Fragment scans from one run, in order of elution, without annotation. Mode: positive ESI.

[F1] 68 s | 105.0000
56.965 7
68.983 68
69.983 5
75.010 1
84.015 3
84.960 3
86.956 2
86.993 100
87.994 7
91.023 1
93.020 1
95.049 2
100.991 1
105.003 37

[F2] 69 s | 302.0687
84.960 83
145.017 13
186.922 24
188.955 10
198.889 11
198.940 9
204.932 10
214.916 100
214.972 10
215.094 9
216.901 27
216.951 41
218.910 12
232.928 79
232.982 12
233.105 12
234.961 24
236.921 11
251.117 11
256.931 34
257.160 12
274.940 31

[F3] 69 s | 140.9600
55.946 2
56.943 2
56.965 6
72.938 1
82.014 100
83.015 6
84.960 6
86.956 6
86.964 4
95.086 4
96.972 2
98.961 2
99.935 4
100.025 83
100.957 1
101.026 5
112.967 6
113.964 13
116.972 1
117.946 1
118.035 8
130.010 1

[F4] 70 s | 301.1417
84.960 82
145.017 7
158.928 7
163.028 7
186.923 24
190.916 23
198.891 23
198.940 7
204.933 7
214.917 100
214.971 9
216.900 28
216.950 26
218.910 41
232.927 83
232.982 9
233.106 9
236.919 36
245.078 8
250.939 18
254.932 9
301.140 67

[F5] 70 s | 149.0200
56.965 3
59.050 3
71.952 5
73.065 7
84.960 100
88.953 2
88.991 2
89.940 2
102.022 2
102.970 7
103.024 4
107.950 2
112.006 4
112.967 3
112.991 2
113.964 2
121.028 8
130.016 5
130.966 4
131.019 11
132.101 5
149.023 60

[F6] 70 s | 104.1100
56.965 5
58.066 1
60.081 14
60.958 1
68.983 15
74.061 1
75.010 1
84.015 2
84.960 2
85.963 1
86.956 1
86.993 44
91.023 1
95.049 1
104.107 100

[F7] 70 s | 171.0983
69.070 7
71.952 5
84.012 4
84.960 100
88.953 50
93.070 3
95.086 3
102.022 5
102.970 7
106.963 4
107.085 3
109.959 9
112.006 31
112.991 3
125.096 3
125.986 7
129.020 3
130.016 42
130.966 5
131.001 3
131.019 14
171.099 38

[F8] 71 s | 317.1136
70.072 5
74.934 5
77.097 5
84.960 32
158.927 7
186.922 26
204.932 7
214.917 100
216.950 9
230.889 22
232.928 85
234.960 10
243.262 6
248.099 7
248.902 23
250.938 13
276.957 7
309.065 6

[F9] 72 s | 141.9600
55.055 4
56.943 6
56.965 6
60.045 4
72.938 7
82.014 100
83.015 19
84.012 5
84.960 4
86.956 5
88.953 51
95.086 14
100.025 96
101.025 21
102.022 4
113.964 60
118.035 12
118.968 5
119.019 5
121.004 3
124.024 4
125.096 5

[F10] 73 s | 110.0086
56.965 100
60.053 1
60.087 1
61.008 2
68.023 2
70.013 16
72.938 2
73.880 1
77.872 1
79.018 63
85.023 2
87.004 9
87.042 2
88.023 35
97.029 2

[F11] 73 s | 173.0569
56.965 2
60.056 6
67.055 4
82.014 9
84.960 3
86.993 3
100.024 9
109.101 6
110.009 72
111.984 3
113.941 2
126.972 3
128.019 100
131.951 3
131.960 5
132.958 6
132.998 7
133.016 3
146.030 4
149.961 6
150.014 2
155.974 4

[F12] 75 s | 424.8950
50.076 2
79.945 2
90.977 66
132.860 3
148.883 2
220.934 100
288.921 14
377.862 3

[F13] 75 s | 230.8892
53.005 16
70.066 26
84.960 100
101.002 21
113.935 22
152.069 21
163.027 38
177.097 27
191.025 38
203.113 87

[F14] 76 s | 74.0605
56.965 20
74.061 100

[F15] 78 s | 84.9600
56.965 100
69.034 1
78.025 1
84.960 35

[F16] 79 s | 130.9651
56.965 2
70.066 100
71.050 2
71.069 7
71.941 10
71.952 5
72.938 29
73.065 3
84.081 2
84.960 4
87.044 1
88.076 3
88.113 2
90.948 7
112.087 7
112.967 5
113.964 23
114.092 2

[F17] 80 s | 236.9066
56.965 4
81.112 3
84.960 28
90.068 3
90.977 25
133.017 3
147.033 17
148.817 3
149.023 4
159.065 18
161.012 3
173.012 3
173.048 28
191.022 5
191.059 100
197.012 5
200.939 4
209.070 19
217.952 18
218.947 29
219.053 45

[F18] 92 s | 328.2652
75.027 52
85.028 4
89.098 4
93.037 17
98.984 100
117.073 5
141.869 4
149.023 4
222.741 5
242.233 5
304.229 6

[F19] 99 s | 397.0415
85.029 3
90.111 3
97.028 4
173.961 5
174.968 17
186.969 23
197.961 3
198.968 26
203.052 100
204.055 5
210.968 7
215.972 4
216.978 7
217.068 26
234.988 26
275.991 41
276.998 48
278.005 5
288.999 4

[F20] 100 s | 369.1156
69.034 14
85.029 17
127.039 9
136.866 7
277.000 18
369.114 100

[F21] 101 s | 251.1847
59.050 33
63.977 2
72.920 3
98.985 11
100.113 2
101.060 5
112.869 3
116.963 3
120.057 19
132.958 4
149.023 100
150.026 6
158.974 4
161.097 3
162.100 3
166.991 3
174.969 5
177.055 4
179.000 3
186.969 3

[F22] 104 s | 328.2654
75.027 49
85.029 2
89.060 3
93.037 19
98.984 100
107.049 4
114.092 3
117.073 12
267.048 2
270.156 3
278.190 3
286.219 4
292.068 3
304.230 10

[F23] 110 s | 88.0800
56.965 12
61.029 99
70.066 87
72.045 100

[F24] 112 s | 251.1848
57.034 2
59.050 34
69.070 2
88.076 3
98.984 4
101.060 5
109.129 2
116.963 17
120.057 18
132.958 4
133.966 3
134.974 5
146.972 3
149.023 100
152.046 3
158.974 3
160.989 4
161.961 3
174.969 4
178.999 5
188.984 2

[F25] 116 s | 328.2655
75.027 38
93.037 15
98.984 100
107.050 4
113.934 2
114.091 3
117.073 5
174.992 2
206.957 2
286.220 3
304.229 4

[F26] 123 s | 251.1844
59.050 31
65.035 2
81.070 3
95.086 3
98.984 6
101.060 5
116.964 23
120.057 21
134.974 5
148.813 4
149.023 100
150.026 3
160.989 12
161.961 5
177.055 4
188.984 4
191.181 3
204.931 2

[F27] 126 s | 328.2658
75.027 45
93.037 19
98.984 100
115.012 2
117.073 11
206.959 3
236.878 3
246.862 5
264.874 12
282.884 3
291.684 2
304.228 7
309.900 2

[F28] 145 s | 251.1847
52.947 2
59.050 42
71.929 2
73.065 3
81.070 2
90.025 2
98.984 8
101.060 5
102.928 2
120.057 16
134.975 3
148.814 3
149.023 100
157.868 2
177.054 3
194.940 3

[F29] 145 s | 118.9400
56.943 3
58.066 2
63.089 1
71.017 1
72.081 1
72.938 16
73.065 3
76.026 2
77.024 2
77.051 1
78.997 3
79.054 2
90.948 12
91.055 100
92.058 2
92.906 1
97.008 2
100.112 3
102.013 6
108.925 1
118.943 3

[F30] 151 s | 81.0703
79.055 65
81.070 100

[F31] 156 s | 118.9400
56.943 9
72.082 3
72.938 24
73.065 2
77.023 3
78.899 2
78.998 3
83.049 2
90.943 3
90.948 18
91.055 100
96.951 2
97.008 3
100.112 3
101.060 3
102.013 4
118.943 5

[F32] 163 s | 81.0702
79.055 65
81.070 100

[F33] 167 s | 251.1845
56.943 2
59.050 48
81.070 2
98.985 14
101.060 3
120.057 24
125.096 3
149.023 100
150.026 3
152.047 5
177.054 4
194.941 3
239.803 3

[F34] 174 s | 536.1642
72.920 9
73.047 16
91.058 8
138.092 6
148.816 9
149.045 47
167.055 12
167.873 6
176.014 8
221.086 7
222.187 7
223.063 9
223.799 7
281.051 34
299.061 100
300.062 9
313.240 8
344.974 10

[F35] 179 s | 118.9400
56.943 5
59.050 3
72.917 3
72.938 25
76.026 4
78.997 4
90.022 4
90.948 18
91.054 100
102.013 4
118.943 4

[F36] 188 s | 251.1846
50.975 2
59.050 31
90.023 2
98.984 5
101.060 4
104.905 2
105.034 3
119.081 3
120.057 18
149.023 100
150.027 4
152.046 2
162.099 3
163.076 2
177.055 3
217.960 3
225.856 3
233.191 3
237.747 2

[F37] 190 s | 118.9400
55.055 2
56.943 4
72.938 20
74.953 2
77.023 2
78.997 3
90.948 19
91.055 100
97.008 3
100.112 3
101.060 2
102.013 3
118.942 7

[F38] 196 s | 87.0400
56.965 15
59.050 26
70.066 100
80.881 10

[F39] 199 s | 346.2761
57.071 2
70.907 2
75.027 100
93.037 33
98.984 3
107.049 9
108.099 3
117.073 18
148.809 2
149.060 8
162.976 2
175.118 2
185.080 4
214.265 2
242.231 4
286.219 33
287.222 3
304.228 61
305.231 5
341.299 2

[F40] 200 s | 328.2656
50.074 2
75.027 51
89.060 3
93.037 18
98.984 100
102.975 2
117.074 13
146.825 2
152.886 2
208.883 3
217.958 3
218.867 4
236.878 10
246.862 11
264.873 14
298.972 3
304.230 5

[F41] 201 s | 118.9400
55.055 3
56.943 12
57.070 2
72.938 31
77.023 3
78.997 3
90.948 22
91.054 100
92.058 3
97.008 5
100.112 5
118.943 11

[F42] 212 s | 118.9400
55.055 2
56.943 9
57.071 2
59.050 2
72.938 18
76.026 2
77.024 2
78.998 4
79.055 2
90.948 16
91.055 100
97.009 4
100.112 4
102.013 4
118.943 10

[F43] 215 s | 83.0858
53.892 10
54.270 10
55.055 100
73.404 11
76.690 13
76.720 13

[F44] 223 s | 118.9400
56.943 13
57.070 2
72.938 40
75.026 2
76.026 3
77.023 4
78.998 9
79.055 2
85.016 2
90.948 22
91.055 100
95.033 2
97.008 3
100.112 4
102.013 5
118.943 12

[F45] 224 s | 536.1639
51.961 6
73.047 15
73.991 7
120.871 6
149.045 33
167.055 17
281.049 44
299.061 100
300.063 8
477.520 9

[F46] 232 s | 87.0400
56.966 26
59.050 51
60.081 20
70.066 100

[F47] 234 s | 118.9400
56.943 5
57.071 2
61.029 2
72.938 24
76.030 2
77.023 3
78.997 4
90.024 3
90.948 21
91.054 100
92.058 3
97.008 4
100.112 4
102.013 9
118.943 5

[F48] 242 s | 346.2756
75.027 100
93.037 34
98.984 9
117.073 21
153.054 37
154.062 4
170.057 3
185.080 94
230.212 4
242.229 3
267.796 2
286.219 49
304.229 69
305.231 9

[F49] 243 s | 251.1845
59.050 31
98.984 6
101.060 5
113.937 3
120.057 15
149.023 100
150.026 3
152.047 4
161.095 3
162.101 3
177.054 5
194.940 4

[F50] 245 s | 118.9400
56.943 9
72.938 30
73.065 2
74.954 2
78.998 5
90.948 26
91.055 100
92.058 3
100.112 2
101.060 2
102.013 3
118.943 11

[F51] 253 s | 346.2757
68.973 1
72.919 2
75.027 100
76.026 2
90.874 1
93.037 28
98.067 1
98.984 3
117.073 20
153.054 30
154.062 3
170.058 3
182.200 1
185.080 72
230.212 3
242.230 6
272.121 2
286.219 34
287.221 7
304.229 69
305.233 10

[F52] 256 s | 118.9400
55.055 3
56.943 11
57.070 3
72.938 38
74.953 2
75.027 3
77.023 3
78.997 4
90.948 25
91.055 100
97.008 4
100.112 3
101.060 3
102.013 4
118.943 10

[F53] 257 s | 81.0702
55.075 5
72.918 7
79.055 65
81.070 100

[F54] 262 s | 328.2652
75.026 47
90.020 2
91.054 2
93.037 17
97.107 2
98.984 100
100.009 2
117.073 5
208.885 2
218.869 3
236.878 5
246.863 5
264.873 14
270.760 3
286.219 4
304.230 4

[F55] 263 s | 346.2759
75.027 100
76.026 4
93.037 29
98.984 8
117.073 28
153.054 24
154.062 2
157.194 2
170.057 3
176.045 2
185.080 58
192.170 2
230.212 3
242.230 4
260.240 2
268.264 2
275.702 2
286.219 44
287.221 8
304.229 70
305.232 10
342.924 2

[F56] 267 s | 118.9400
56.943 10
57.071 2
61.954 1
63.995 1
72.081 2
72.938 35
73.065 2
74.953 2
75.027 2
75.957 2
76.999 2
78.997 3
79.953 2
90.948 25
91.055 100
97.008 4
100.076 2
101.941 2
102.013 3
118.943 8

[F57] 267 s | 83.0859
55.055 100
63.943 13
71.030 14

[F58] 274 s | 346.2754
75.027 100
76.026 2
93.037 34
98.985 4
117.073 21
148.817 2
153.054 27
154.063 3
155.001 2
167.070 3
170.057 2
185.080 66
228.771 2
230.211 3
271.278 2
286.219 37
287.222 4
304.229 66
304.262 3
305.231 4

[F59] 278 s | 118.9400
56.943 3
59.931 2
68.966 2
72.081 3
72.938 28
77.023 4
78.003 3
78.998 5
90.948 21
91.055 100
100.112 4
102.013 5
118.943 5

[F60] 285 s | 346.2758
75.027 100
93.037 29
98.984 3
113.936 2
117.073 22
151.155 2
153.054 27
154.062 3
170.057 2
185.080 73
205.768 2
230.211 4
241.876 2
242.229 8
286.219 47
287.221 7
304.229 73
305.231 12

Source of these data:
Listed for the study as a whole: Bacteria, Fungi
Acquired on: Q Exactive Plus
Preparation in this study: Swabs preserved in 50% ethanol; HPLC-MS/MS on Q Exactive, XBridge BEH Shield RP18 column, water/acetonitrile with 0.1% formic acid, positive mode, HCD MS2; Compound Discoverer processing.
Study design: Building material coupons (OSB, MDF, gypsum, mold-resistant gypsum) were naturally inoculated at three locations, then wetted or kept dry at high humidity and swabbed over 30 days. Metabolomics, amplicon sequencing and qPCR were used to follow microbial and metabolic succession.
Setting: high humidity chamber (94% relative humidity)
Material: building material coupon swab
Study: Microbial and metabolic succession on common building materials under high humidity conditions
